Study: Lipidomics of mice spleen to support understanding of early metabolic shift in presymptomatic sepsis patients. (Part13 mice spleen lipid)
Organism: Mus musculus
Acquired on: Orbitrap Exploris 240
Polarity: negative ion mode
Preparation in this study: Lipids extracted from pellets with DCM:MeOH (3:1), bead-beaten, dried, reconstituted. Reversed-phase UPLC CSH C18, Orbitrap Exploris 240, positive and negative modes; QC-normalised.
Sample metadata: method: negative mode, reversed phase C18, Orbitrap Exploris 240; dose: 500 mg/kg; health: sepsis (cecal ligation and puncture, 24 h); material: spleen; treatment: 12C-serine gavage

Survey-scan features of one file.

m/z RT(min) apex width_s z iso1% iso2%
833.035 5.97 5.0e5 7 1 68 94
884.026 5.97 5.0e5 6 1 53 -
892.012 5.97 4.8e5 6 - - -
903.115 5.97 3.5e5 10 - - -
904.114 5.97 3.4e5 10 - - -
929.018 5.97 3.2e5 7 - - -
901.038 5.97 3.2e5 6 1 51 -
917.010 5.97 2.7e5 6 - - -
893.009 5.98 5.6e5 8 1 66 53
653.086 5.98 4.5e5 6 - - -
930.013 5.98 3.8e5 7 1 56 43
914.010 5.98 3.5e5 7 - - -
909.089 5.98 2.9e5 7 1 78 74
744.227 5.98 2.6e5 6 - - -
938.045 5.98 2.6e5 7 1 90 70
800.544 6.00 2.7e6 8 1 54 15
888.061 6.00 2.3e6 7 1 73 55
815.140 6.00 6.8e5 7 1 80 56
905.978 6.00 6.1e5 7 1 70 64
866.008 6.00 6.1e5 6 1 61 -
903.980 6.00 3.6e5 7 - - -
902.113 6.00 3.5e5 13 - - -
828.154 6.00 3.1e5 7 1 63 52
883.026 6.01 1.2e6 8 - - -
833.111 6.01 6.7e5 7 1 64 34
891.011 6.01 6.5e5 7 - - -
928.015 6.01 3.5e5 7 - - -
868.533 6.01 3.0e5 8 1 43 -
957.121 6.03 5.0e5 16 1 36 -
1069.098 6.04 3.2e5 5 1 100 93
206.973 6.05 1.9e6 38 - - -
249.978 6.05 8.3e5 3 - - -
235.926 6.05 7.5e5 3 - - -
880.117 6.05 4.5e5 3 1 57 -
1088.017 6.05 3.4e5 4 1 78 109
215.868 6.05 2.8e5 2 - - -
864.069 6.06 2.4e6 3 1 67 89
874.100 6.06 1.2e6 5 1 52 61
846.010 6.06 1.2e6 3 1 55 61
817.152 6.06 8.6e5 3 1 70 64
